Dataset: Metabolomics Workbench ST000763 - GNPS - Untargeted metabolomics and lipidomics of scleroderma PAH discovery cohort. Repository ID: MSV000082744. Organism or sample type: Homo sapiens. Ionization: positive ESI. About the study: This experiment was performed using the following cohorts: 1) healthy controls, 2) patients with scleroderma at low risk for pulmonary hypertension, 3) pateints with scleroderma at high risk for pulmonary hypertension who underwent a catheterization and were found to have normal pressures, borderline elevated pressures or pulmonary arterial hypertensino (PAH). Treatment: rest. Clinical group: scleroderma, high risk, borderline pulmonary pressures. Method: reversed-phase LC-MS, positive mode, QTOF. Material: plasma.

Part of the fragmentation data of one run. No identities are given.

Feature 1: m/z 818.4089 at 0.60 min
• [119.085,11%]
• [135.080,3%]
• [267.124,2%]
• [281.140,5%]
• [387.181,29%]
• [404.207,16%]
• [415.212,100%]
• [432.239,51%]
• [818.405,32%]

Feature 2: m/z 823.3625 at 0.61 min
• [409.162,23%]
• [437.194,100%]
• [453.169,3%]
• [823.369,29%]

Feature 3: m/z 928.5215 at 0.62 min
• [415.211,5%]
• [513.179,13%]
• [514.182,14%]
• [514.316,100%]
• [868.367,4%]

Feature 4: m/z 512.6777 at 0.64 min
• [97.076,12%]
• [98.098,13%]
• [119.085,18%]
• [185.006,13%]
• [233.049,12%]
• [327.202,69%]
• [415.213,18%]
• [453.160,100%]
• [459.355,26%]
• [495.366,30%]

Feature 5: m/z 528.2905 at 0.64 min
• [114.091,10%]
• [119.086,30%]
• [135.080,5%]
• [260.009,4%]
• [281.133,4%]
• [327.202,8%]
• [415.209,48%]
• [468.128,22%]
• [511.382,5%]
• [528.295,100%]

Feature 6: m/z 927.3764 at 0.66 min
• [453.161,12%]
• [513.121,4%]
• [513.178,100%]
• [867.357,22%]
• [927.379,48%]

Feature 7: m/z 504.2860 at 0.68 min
• [88.077,11%]
• [88.114,5%]
• [89.080,2%]
• [89.117,3%]
• [119.087,5%]
• [415.209,2%]
• [416.217,3%]
• [417.218,10%]
• [487.234,3%]
• [504.288,100%]

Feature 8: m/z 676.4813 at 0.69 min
• [177.117,3%]
• [415.224,6%]
• [432.226,3%]
• [437.189,12%]
• [438.201,12%]
• [453.173,6%]
• [547.336,5%]
• [616.175,17%]
• [659.456,10%]
• [676.486,100%]

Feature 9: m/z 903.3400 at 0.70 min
• [319.085,2%]
• [453.158,18%]
• [489.133,71%]
• [867.362,38%]
• [903.335,100%]

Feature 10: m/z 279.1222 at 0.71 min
• [98.976,100%]
• [149.023,42%]
• [158.998,59%]
• [159.034,43%]
• [173.049,6%]
• [201.048,52%]
• [205.089,5%]
• [219.019,7%]
• [219.054,22%]
• [219.094,12%]

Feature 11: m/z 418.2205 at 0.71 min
• [119.086,45%]
• [120.089,44%]
• [121.093,13%]
• [122.096,2%]
• [133.063,2%]
• [135.081,6%]
• [136.085,5%]
• [137.088,2%]
• [283.144,3%]
• [418.220,100%]

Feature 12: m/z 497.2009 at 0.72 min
• [119.086,3%]
• [143.019,2%]
• [155.019,5%]
• [229.055,23%]
• [363.130,29%]
• [437.195,85%]
• [438.191,4%]
• [439.201,4%]
• [480.397,3%]
• [497.200,100%]

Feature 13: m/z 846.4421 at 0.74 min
• [119.086,12%]
• [135.081,5%]
• [281.139,11%]
• [295.118,3%]
• [397.201,4%]
• [415.211,100%]
• [432.237,26%]
• [846.439,11%]

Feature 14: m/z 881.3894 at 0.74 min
• [453.167,25%]
• [467.183,100%]
• [881.386,22%]

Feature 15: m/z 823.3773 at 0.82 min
• [407.184,5%]
• [408.181,7%]
• [409.174,30%]
• [437.192,100%]
• [438.193,9%]
• [439.196,5%]
• [453.165,12%]
• [454.167,6%]
• [455.169,9%]
• [823.377,50%]

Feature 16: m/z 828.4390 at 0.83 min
• [119.085,12%]
• [263.126,15%]
• [397.199,92%]
• [414.227,100%]
• [415.211,21%]
• [432.232,6%]
• [437.191,2%]
• [438.199,3%]
• [460.268,12%]
• [828.431,25%]

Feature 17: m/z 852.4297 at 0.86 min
• [437.193,100%]
• [438.197,98%]

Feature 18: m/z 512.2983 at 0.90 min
• [98.099,4%]
• [100.113,25%]
• [279.121,4%]
• [283.179,4%]
• [351.130,10%]
• [411.183,4%]
• [413.194,14%]
• [415.221,4%]
• [495.380,4%]
• [512.302,100%]

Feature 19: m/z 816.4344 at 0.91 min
• [119.088,11%]
• [133.064,14%]
• [251.128,56%]
• [281.142,6%]
• [367.197,6%]
• [385.202,46%]
• [402.231,34%]
• [415.213,100%]
• [432.241,30%]
• [816.432,29%]

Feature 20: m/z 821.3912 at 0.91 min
• [407.183,86%]
• [437.193,100%]
• [453.168,13%]
• [821.385,43%]

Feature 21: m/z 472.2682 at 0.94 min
• [88.078,29%]
• [88.113,13%]
• [119.086,3%]
• [133.065,8%]
• [251.128,12%]
• [303.159,2%]
• [385.203,2%]
• [427.214,10%]
• [437.234,2%]
• [472.271,100%]

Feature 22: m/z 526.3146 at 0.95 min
• [100.113,12%]
• [119.086,4%]
• [249.186,1%]
• [365.148,4%]
• [427.209,10%]
• [453.167,3%]
• [491.370,5%]
• [509.256,2%]
• [509.388,3%]
• [526.315,100%]

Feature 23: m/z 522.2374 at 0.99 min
• [100.113,3%]
• [105.070,4%]
• [260.994,4%]
• [265.107,3%]
• [337.024,9%]
• [385.164,4%]
• [393.088,41%]
• [437.189,2%]
• [449.149,100%]
• [505.218,34%]

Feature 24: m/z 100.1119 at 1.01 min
• [53.041,5%]
• [55.057,100%]
• [83.087,70%]
• [100.114,54%]

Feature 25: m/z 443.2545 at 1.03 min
• [59.062,25%]
• [100.115,13%]
• [119.087,34%]
• [120.091,18%]
• [147.115,22%]
• [263.124,47%]
• [264.122,13%]
• [264.136,61%]
• [365.136,21%]
• [398.200,100%]

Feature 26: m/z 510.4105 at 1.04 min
• [100.112,9%]
• [244.262,22%]
• [263.130,9%]
• [397.198,8%]
• [429.378,19%]
• [439.351,56%]
• [457.369,69%]
• [475.383,100%]
• [493.393,79%]
• [510.414,46%]

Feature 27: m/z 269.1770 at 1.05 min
• [80.976,6%]
• [98.984,90%]
• [100.989,100%]
• [155.047,6%]
• [156.049,11%]
• [157.050,21%]
• [209.118,6%]
• [212.111,14%]
• [213.113,26%]
• [269.178,55%]

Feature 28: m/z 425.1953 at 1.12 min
• [133.065,16%]
• [136.930,26%]
• [187.113,7%]
• [192.993,12%]
• [196.952,26%]
• [249.059,19%]
• [253.015,24%]
• [291.159,7%]
• [309.076,26%]
• [365.140,100%]

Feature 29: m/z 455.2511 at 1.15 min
• [59.063,51%]
• [100.115,2%]
• [119.085,9%]
• [279.126,1%]
• [335.298,1%]
• [395.345,1%]
• [397.226,1%]
• [401.338,5%]
• [437.350,2%]
• [455.253,100%]

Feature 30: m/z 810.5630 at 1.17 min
• [133.086,1%]
• [177.112,1%]
• [247.205,1%]
• [263.127,1%]
• [291.230,1%]
• [397.201,13%]
• [414.233,1%]
• [544.346,1%]
• [793.525,10%]
• [810.558,100%]

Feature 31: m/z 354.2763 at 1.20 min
• [88.077,22%]
• [88.113,100%]
• [98.985,11%]
• [155.047,5%]
• [211.110,7%]
• [267.172,18%]
• [354.277,41%]

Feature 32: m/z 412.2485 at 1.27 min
• [55.057,7%]
• [83.088,11%]
• [88.076,5%]
• [100.113,100%]
• [291.156,4%]
• [292.176,7%]
• [359.292,21%]
• [377.303,6%]
• [395.317,11%]
• [412.248,96%]

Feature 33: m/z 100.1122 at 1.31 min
• [53.042,5%]
• [55.058,100%]
• [83.087,67%]
• [100.114,51%]

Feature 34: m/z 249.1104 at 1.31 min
• [105.072,11%]
• [131.091,3%]
• [133.064,100%]
• [151.071,4%]
• [166.132,7%]
• [231.111,4%]
• [249.113,38%]

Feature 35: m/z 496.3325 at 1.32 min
• [83.086,2%]
• [86.096,1%]
• [100.113,21%]
• [119.087,2%]
• [125.000,2%]
• [184.073,49%]
• [263.125,1%]
• [397.203,12%]
• [478.329,4%]
• [496.332,100%]

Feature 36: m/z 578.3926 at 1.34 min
• [104.107,2%]
• [184.073,12%]
• [451.165,2%]
• [502.329,6%]
• [520.341,100%]
• [578.394,15%]

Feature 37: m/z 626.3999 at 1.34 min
• [113.096,18%]
• [415.202,3%]
• [461.205,3%]
• [503.181,3%]
• [527.300,14%]
• [544.324,2%]
• [564.314,3%]
• [566.321,2%]
• [568.340,26%]
• [626.403,100%]

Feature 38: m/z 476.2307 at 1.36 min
• [74.099,43%]
• [243.030,7%]
• [271.213,3%]
• [375.116,10%]
• [393.229,5%]
• [419.084,10%]
• [431.174,100%]
• [435.119,32%]
• [459.281,7%]
• [476.238,28%]

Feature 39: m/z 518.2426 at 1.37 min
• [88.076,36%]
• [88.113,21%]
• [146.982,27%]
• [257.246,5%]
• [313.274,56%]
• [431.161,6%]
• [431.180,11%]
• [459.247,100%]
• [502.336,7%]
• [518.248,77%]

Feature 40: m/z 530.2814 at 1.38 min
• [83.087,2%]
• [100.113,27%]
• [103.040,1%]
• [203.177,1%]
• [281.251,1%]
• [330.274,1%]
• [389.270,17%]
• [431.177,8%]
• [471.252,1%]
• [530.283,100%]

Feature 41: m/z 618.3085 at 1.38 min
• [100.110,2%]
• [104.106,4%]
• [319.192,5%]
• [455.187,5%]
• [499.225,2%]
• [502.256,6%]
• [519.228,6%]
• [558.284,18%]
• [559.179,5%]
• [618.308,100%]

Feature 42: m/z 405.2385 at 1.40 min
• [129.018,65%]
• [131.023,33%]
• [139.003,39%]
• [185.080,54%]
• [186.083,38%]
• [187.086,46%]
• [261.159,39%]
• [331.166,68%]
• [363.226,38%]
• [405.239,100%]

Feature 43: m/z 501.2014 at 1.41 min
• [223.031,12%]
• [283.088,27%]
• [297.091,3%]
• [297.102,8%]
• [357.113,10%]
• [357.163,11%]
• [440.231,4%]
• [458.236,19%]
• [459.188,48%]
• [501.203,100%]

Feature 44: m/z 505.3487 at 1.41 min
• [59.065,2%]
• [100.114,19%]
• [101.115,14%]
• [102.127,16%]
• [103.088,2%]
• [103.133,5%]
• [364.293,3%]
• [404.241,2%]
• [445.202,3%]
• [505.347,100%]

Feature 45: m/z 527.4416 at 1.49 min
• [59.063,18%]
• [120.094,2%]
• [125.108,5%]
• [184.072,5%]
• [219.177,4%]
• [386.281,7%]
• [425.231,5%]
• [426.205,2%]
• [467.312,2%]
• [527.438,100%]

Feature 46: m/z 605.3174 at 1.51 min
• [59.063,7%]
• [104.109,2%]
• [184.072,4%]
• [485.295,4%]
• [506.289,2%]
• [529.353,3%]
• [545.283,3%]
• [546.355,4%]
• [547.357,49%]
• [605.318,100%]

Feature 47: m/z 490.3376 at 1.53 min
• [70.068,3%]
• [88.077,62%]
• [88.113,100%]
• [100.112,2%]
• [403.230,3%]
• [488.748,3%]

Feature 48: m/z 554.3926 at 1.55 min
• [104.108,3%]
• [184.073,15%]
• [478.328,7%]
• [496.339,100%]
• [554.393,13%]

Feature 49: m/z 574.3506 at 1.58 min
• [119.086,11%]
• [184.072,29%]
• [271.137,5%]
• [289.151,4%]
• [421.201,9%]
• [423.216,12%]
• [475.235,5%]
• [539.290,6%]
• [557.291,28%]
• [574.348,100%]

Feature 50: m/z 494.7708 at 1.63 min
• [88.113,94%]
• [100.110,53%]
• [133.085,18%]
• [183.041,48%]
• [184.071,36%]
• [375.180,83%]
• [435.178,100%]
• [440.364,11%]

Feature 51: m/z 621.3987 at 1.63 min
• [184.075,4%]
• [237.160,1%]
• [367.194,20%]
• [466.184,2%]
• [504.350,1%]
• [505.273,1%]
• [522.356,23%]
• [561.290,1%]
• [561.312,1%]
• [621.394,100%]

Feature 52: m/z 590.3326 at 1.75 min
• [100.113,5%]
• [165.030,3%]
• [183.042,8%]
• [229.001,26%]
• [379.110,7%]
• [435.170,100%]
• [491.233,43%]
• [510.441,3%]
• [530.128,3%]
• [590.336,92%]

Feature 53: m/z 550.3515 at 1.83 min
• [59.063,6%]
• [119.085,8%]
• [184.074,37%]
• [186.077,4%]
• [237.160,4%]
• [438.200,6%]
• [491.227,9%]
• [491.250,7%]
• [533.290,19%]
• [550.345,100%]

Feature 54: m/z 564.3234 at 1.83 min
• [100.113,13%]
• [220.124,7%]
• [223.148,6%]
• [235.149,49%]
• [237.162,7%]
• [313.132,5%]
• [331.146,28%]
• [465.219,17%]
• [547.269,6%]
• [564.322,100%]

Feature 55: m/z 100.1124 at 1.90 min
• [53.041,5%]
• [55.058,100%]
• [83.088,68%]
• [100.114,52%]

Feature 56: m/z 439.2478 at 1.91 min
• [135.081,2%]
• [263.127,2%]
• [319.196,100%]
• [320.199,2%]
• [379.218,18%]
• [439.247,19%]

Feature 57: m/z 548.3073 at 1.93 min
• [104.109,7%]
• [119.086,17%]
• [184.072,12%]
• [263.128,5%]
• [397.202,4%]
• [489.237,16%]
• [503.257,5%]
• [530.361,6%]
• [531.274,55%]
• [548.311,100%]

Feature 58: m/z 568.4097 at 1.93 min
• [104.108,2%]
• [184.073,11%]
• [492.343,6%]
• [510.355,100%]
• [568.409,14%]

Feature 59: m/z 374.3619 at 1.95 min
• [83.088,10%]
• [100.112,100%]
• [275.155,6%]
• [275.180,5%]
• [284.268,10%]
• [285.262,7%]
• [285.281,7%]
• [346.224,7%]
• [357.112,7%]
• [374.358,97%]

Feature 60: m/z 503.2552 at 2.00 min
• [119.086,3%]
• [171.119,5%]
• [175.017,3%]
• [227.047,6%]
• [257.060,5%]
• [283.109,4%]
• [313.122,34%]
• [435.177,3%]
• [447.193,54%]
• [503.254,100%]

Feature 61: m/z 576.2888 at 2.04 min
• [88.076,3%]
• [88.113,10%]
• [119.086,42%]
• [133.065,10%]
• [263.128,18%]
• [307.118,5%]
• [397.201,18%]
• [411.180,9%]
• [433.153,9%]
• [531.274,100%]

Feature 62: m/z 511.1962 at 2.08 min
• [86.098,1%]
• [104.108,6%]
• [105.110,1%]
• [125.002,2%]
• [184.073,19%]
• [185.076,6%]
• [328.297,1%]
• [455.137,42%]
• [493.352,12%]
• [511.195,100%]

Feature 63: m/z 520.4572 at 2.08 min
• [83.087,2%]
• [100.113,16%]
• [171.116,1%]
• [239.150,2%]
• [257.056,1%]
• [313.119,8%]
• [447.195,14%]
• [502.319,1%]
• [503.256,39%]
• [520.459,100%]

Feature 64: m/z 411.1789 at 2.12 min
• [105.068,4%]
• [133.065,53%]
• [243.100,3%]
• [277.105,7%]
• [304.697,2%]
• [310.169,26%]
• [347.130,3%]
• [351.193,4%]
• [351.222,3%]
• [411.175,100%]

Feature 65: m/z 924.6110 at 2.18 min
• [195.123,28%]
• [377.328,51%]
• [394.352,100%]
• [531.273,5%]
• [553.256,3%]
• [864.604,2%]
• [924.611,23%]

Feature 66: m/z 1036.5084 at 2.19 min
• [119.086,3%]
• [397.200,8%]
• [411.180,2%]
• [489.213,3%]
• [506.362,3%]
• [531.273,100%]
• [532.280,2%]
• [548.298,38%]
• [976.460,3%]
• [1036.514,45%]

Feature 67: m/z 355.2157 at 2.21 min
• [295.195,100%]
• [355.216,11%]

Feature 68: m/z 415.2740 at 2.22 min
• [119.086,3%]
• [295.195,100%]
• [355.215,24%]

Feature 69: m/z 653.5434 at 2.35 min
• [59.063,11%]
• [123.092,2%]
• [184.075,2%]
• [371.223,2%]
• [580.232,2%]
• [593.380,1%]
• [593.484,2%]
• [594.333,2%]
• [636.298,2%]
• [653.546,100%]

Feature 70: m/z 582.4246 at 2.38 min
• [104.107,2%]
• [184.073,11%]
• [506.361,8%]
• [524.371,100%]
• [582.424,13%]

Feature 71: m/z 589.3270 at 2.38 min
• [59.063,13%]
• [524.365,1%]
• [531.285,1%]
• [587.453,1%]
• [587.549,1%]
• [589.327,100%]

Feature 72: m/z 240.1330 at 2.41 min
• [85.042,32%]
• [127.087,58%]
• [149.023,5%]
• [156.046,12%]
• [157.080,13%]
• [195.124,7%]
• [198.090,9%]
• [198.114,8%]
• [223.130,4%]
• [240.135,100%]

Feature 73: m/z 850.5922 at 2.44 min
• [465.232,15%]
• [487.281,9%]
• [546.353,52%]
• [568.334,7%]
• [791.453,2%]
• [850.590,100%]

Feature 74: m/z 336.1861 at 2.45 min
• [100.114,3%]
• [126.019,3%]
• [164.044,2%]
• [166.056,2%]
• [195.025,1%]
• [224.062,2%]
• [237.064,1%]
• [295.201,4%]
• [334.170,10%]
• [336.186,100%]

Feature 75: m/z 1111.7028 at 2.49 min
• [447.289,3%]
• [475.360,4%]
• [487.280,4%]
• [546.352,100%]
• [637.299,2%]
• [659.280,5%]
• [659.306,3%]
• [736.426,3%]
• [737.400,5%]
• [1111.694,49%]

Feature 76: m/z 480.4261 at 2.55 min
• [133.084,4%]
• [165.089,4%]
• [223.059,5%]
• [239.150,17%]
• [322.208,4%]
• [427.355,12%]
• [435.373,6%]
• [445.361,11%]
• [463.379,12%]
• [480.425,100%]

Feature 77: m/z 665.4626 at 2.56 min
• [100.113,27%]
• [184.071,3%]
• [184.084,2%]
• [532.268,7%]
• [605.431,3%]
• [637.301,9%]
• [637.341,2%]
• [638.303,10%]
• [654.337,5%]
• [665.462,100%]

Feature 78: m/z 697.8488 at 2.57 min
• [100.113,5%]
• [393.081,3%]
• [525.178,7%]
• [581.242,30%]
• [582.244,6%]
• [637.303,85%]
• [638.308,29%]
• [659.285,100%]
• [660.289,3%]
• [697.849,14%]

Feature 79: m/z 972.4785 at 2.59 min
• [581.242,14%]
• [637.305,100%]
• [638.312,4%]
• [654.332,30%]
• [972.481,23%]

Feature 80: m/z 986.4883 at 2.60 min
• [581.241,17%]
• [637.304,100%]
• [638.304,3%]
• [654.312,7%]
• [654.337,13%]
• [659.290,7%]
• [675.269,3%]
• [676.272,6%]
• [682.360,84%]
• [986.497,35%]

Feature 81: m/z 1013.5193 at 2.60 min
• [100.113,3%]
• [581.244,12%]
• [637.305,100%]
• [638.306,4%]
• [654.330,23%]
• [736.409,91%]
• [737.412,4%]
• [974.927,3%]
• [1013.516,40%]

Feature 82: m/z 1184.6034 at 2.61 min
• [119.086,3%]
• [397.202,5%]
• [411.180,3%]
• [531.274,100%]
• [548.300,11%]
• [637.305,8%]
• [654.332,3%]
• [1184.599,41%]

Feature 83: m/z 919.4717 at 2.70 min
• [283.209,10%]
• [531.276,100%]
• [553.249,36%]
• [582.264,22%]
• [637.304,69%]
• [638.311,69%]
• [856.486,18%]
• [859.304,9%]
• [875.354,18%]
• [919.463,37%]

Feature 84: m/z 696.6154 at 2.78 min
• [59.062,1%]
• [100.113,14%]
• [281.250,3%]
• [299.264,1%]
• [309.279,10%]
• [317.268,2%]
• [581.545,2%]
• [636.465,4%]
• [679.499,5%]
• [696.613,100%]

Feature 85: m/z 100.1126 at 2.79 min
• [53.042,4%]
• [55.058,100%]
• [83.088,72%]
• [100.114,50%]

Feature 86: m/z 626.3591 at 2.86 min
• [88.077,3%]
• [88.114,11%]
• [159.082,2%]
• [231.080,1%]
• [483.196,1%]
• [539.258,10%]
• [566.372,1%]
• [609.279,1%]
• [609.493,1%]
• [626.352,100%]

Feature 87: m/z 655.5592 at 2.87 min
• [59.063,3%]
• [444.347,3%]
• [526.186,7%]
• [581.243,4%]
• [582.245,30%]
• [638.309,100%]
• [655.563,27%]

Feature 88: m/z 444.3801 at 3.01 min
• [59.064,44%]
• [100.113,6%]
• [310.206,3%]
• [315.177,4%]
• [324.241,4%]
• [381.381,2%]
• [409.372,3%]
• [427.301,5%]
• [427.328,1%]
• [444.379,100%]

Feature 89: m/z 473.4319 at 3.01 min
• [59.065,31%]
• [88.077,93%]
• [88.114,100%]
• [173.138,6%]
• [219.167,7%]
• [244.187,28%]
• [305.194,20%]
• [306.176,8%]
• [374.249,7%]
• [420.396,14%]

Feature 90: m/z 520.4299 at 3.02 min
• [100.115,24%]
• [184.074,36%]
• [309.282,58%]
• [467.399,13%]
• [475.297,13%]
• [485.401,13%]
• [502.322,16%]
• [503.309,40%]
• [503.368,14%]
• [503.415,100%]

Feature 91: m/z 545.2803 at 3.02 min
• [131.027,2%]
• [165.034,3%]
• [183.041,13%]
• [229.002,29%]
• [361.100,2%]
• [379.113,9%]
• [435.169,100%]
• [545.280,42%]

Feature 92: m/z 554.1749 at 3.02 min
• [207.035,11%]
• [223.063,17%]
• [265.016,4%]
• [267.000,23%]
• [281.049,17%]
• [297.078,6%]
• [355.070,68%]
• [371.101,100%]
• [519.142,8%]
• [537.140,16%]

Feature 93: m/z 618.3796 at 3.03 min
• [88.077,27%]
• [88.113,29%]
• [119.086,20%]
• [133.067,4%]
• [263.128,10%]
• [307.117,4%]
• [397.197,14%]
• [411.184,4%]
• [531.273,100%]
• [573.316,6%]

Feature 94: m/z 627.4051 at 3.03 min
• [166.096,3%]
• [167.071,4%]
• [219.173,100%]
• [432.387,7%]
• [433.364,7%]
• [433.394,3%]
• [434.372,24%]
• [610.387,15%]
• [610.408,18%]
• [627.413,92%]

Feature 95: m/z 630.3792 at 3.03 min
• [83.086,2%]
• [100.113,28%]
• [119.086,17%]
• [133.065,4%]
• [263.128,7%]
• [307.118,3%]
• [397.201,10%]
• [411.179,5%]
• [531.274,78%]
• [630.378,100%]

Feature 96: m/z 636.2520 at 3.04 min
• [59.063,3%]
• [83.087,4%]
• [100.111,22%]
• [184.080,1%]
• [554.257,1%]
• [636.252,100%]

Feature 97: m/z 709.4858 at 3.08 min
• [100.114,6%]
• [184.073,5%]
• [323.224,8%]
• [324.229,10%]
• [607.503,4%]
• [608.496,17%]
• [649.427,6%]
• [651.389,16%]
• [668.520,6%]
• [709.484,100%]

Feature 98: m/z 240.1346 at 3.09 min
• [85.041,41%]
• [114.031,3%]
• [121.032,3%]
• [127.086,56%]
• [139.089,3%]
• [164.072,5%]
• [195.119,4%]
• [198.086,4%]
• [223.118,9%]
• [240.134,100%]

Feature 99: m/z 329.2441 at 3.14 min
• [98.985,11%]
• [101.119,1%]
• [174.992,8%]
• [176.989,4%]
• [250.998,2%]
• [252.999,7%]
• [267.162,1%]
• [270.137,1%]
• [312.297,1%]
• [329.242,100%]

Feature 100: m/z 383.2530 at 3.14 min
• [323.226,100%]
• [383.253,39%]

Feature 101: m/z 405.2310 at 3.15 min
• [95.086,2%]
• [222.121,4%]
• [279.227,4%]
• [323.227,80%]
• [345.219,6%]
• [364.259,16%]
• [405.228,100%]

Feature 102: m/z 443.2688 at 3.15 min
• [309.209,33%]
• [323.226,100%]
• [383.248,19%]
• [383.281,5%]

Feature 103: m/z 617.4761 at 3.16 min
• [119.084,1%]
• [282.252,1%]
• [319.229,1%]
• [337.216,1%]
• [337.235,5%]
• [499.277,1%]
• [558.167,5%]
• [599.447,3%]
• [600.385,1%]
• [617.472,100%]

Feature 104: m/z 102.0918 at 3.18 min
• [58.067,6%]
• [60.048,100%]
• [60.084,9%]
• [74.100,6%]
• [102.093,87%]

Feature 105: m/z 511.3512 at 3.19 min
• [59.063,21%]
• [100.112,2%]
• [104.108,2%]
• [133.064,2%]
• [184.073,1%]
• [317.210,1%]
• [451.260,3%]
• [451.364,3%]
• [453.360,3%]
• [511.351,100%]

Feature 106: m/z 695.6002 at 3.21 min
• [116.108,4%]
• [350.307,13%]
• [351.308,100%]
• [367.278,3%]
• [368.289,3%]
• [580.537,17%]
• [635.381,2%]
• [635.415,12%]
• [635.474,2%]
• [695.600,42%]

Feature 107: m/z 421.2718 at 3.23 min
• [113.000,26%]
• [169.026,100%]
• [198.964,4%]
• [253.252,6%]
• [257.002,16%]
• [338.175,4%]
• [338.212,4%]
• [339.206,11%]
• [361.052,4%]
• [421.272,99%]

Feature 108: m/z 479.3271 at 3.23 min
• [59.062,25%]
• [88.077,12%]
• [88.110,7%]
• [88.118,2%]
• [89.114,2%]
• [309.217,7%]
• [323.211,2%]
• [419.199,5%]
• [461.408,2%]
• [479.327,100%]

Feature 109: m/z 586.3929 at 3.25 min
• [100.113,7%]
• [119.085,10%]
• [203.141,9%]
• [337.215,4%]
• [353.203,6%]
• [353.219,6%]
• [487.280,6%]
• [526.231,7%]
• [569.391,24%]
• [586.391,100%]

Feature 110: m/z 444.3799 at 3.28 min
• [59.063,41%]
• [100.113,5%]
• [310.211,2%]
• [315.181,2%]
• [323.222,2%]
• [324.229,10%]
• [384.251,2%]
• [399.250,2%]
• [427.300,4%]
• [444.379,100%]

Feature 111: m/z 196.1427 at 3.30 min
• [54.943,7%]
• [69.964,17%]
• [71.941,9%]
• [112.052,21%]
• [113.951,100%]
• [154.066,13%]
• [154.098,7%]
• [154.103,13%]
• [154.977,92%]
• [196.144,43%]

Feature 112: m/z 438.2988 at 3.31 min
• [113.001,15%]
• [169.025,87%]
• [239.147,7%]
• [421.271,100%]
• [421.350,4%]
• [438.297,30%]

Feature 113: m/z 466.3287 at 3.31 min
• [100.112,9%]
• [343.011,7%]
• [364.220,7%]
• [367.200,8%]
• [383.193,10%]
• [406.232,15%]
• [421.278,18%]
• [449.132,11%]
• [449.362,12%]
• [466.324,100%]

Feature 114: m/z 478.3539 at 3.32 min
• [88.077,62%]
• [88.113,91%]
• [100.116,3%]
• [149.023,2%]
• [379.232,4%]
• [391.289,3%]
• [478.354,100%]

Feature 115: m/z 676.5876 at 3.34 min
• [83.087,1%]
• [100.113,16%]
• [557.165,2%]
• [559.471,4%]
• [577.404,1%]
• [577.474,4%]
• [615.450,1%]
• [616.177,29%]
• [616.429,3%]
• [676.586,100%]

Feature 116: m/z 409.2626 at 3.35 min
• [149.023,30%]
• [150.024,14%]
• [167.033,7%]
• [325.194,2%]
• [349.242,100%]
• [350.243,4%]
• [392.290,19%]
• [409.257,8%]

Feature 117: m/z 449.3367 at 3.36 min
• [59.063,69%]
• [315.224,4%]
• [321.209,4%]
• [350.183,5%]
• [366.220,2%]
• [389.268,9%]
• [408.343,2%]
• [431.344,8%]
• [432.344,10%]
• [449.337,100%]

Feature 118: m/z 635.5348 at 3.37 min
• [59.062,13%]
• [100.113,7%]
• [355.212,20%]
• [506.189,7%]
• [536.393,5%]
• [575.399,4%]
• [599.453,8%]
• [617.425,5%]
• [618.310,5%]
• [635.533,100%]
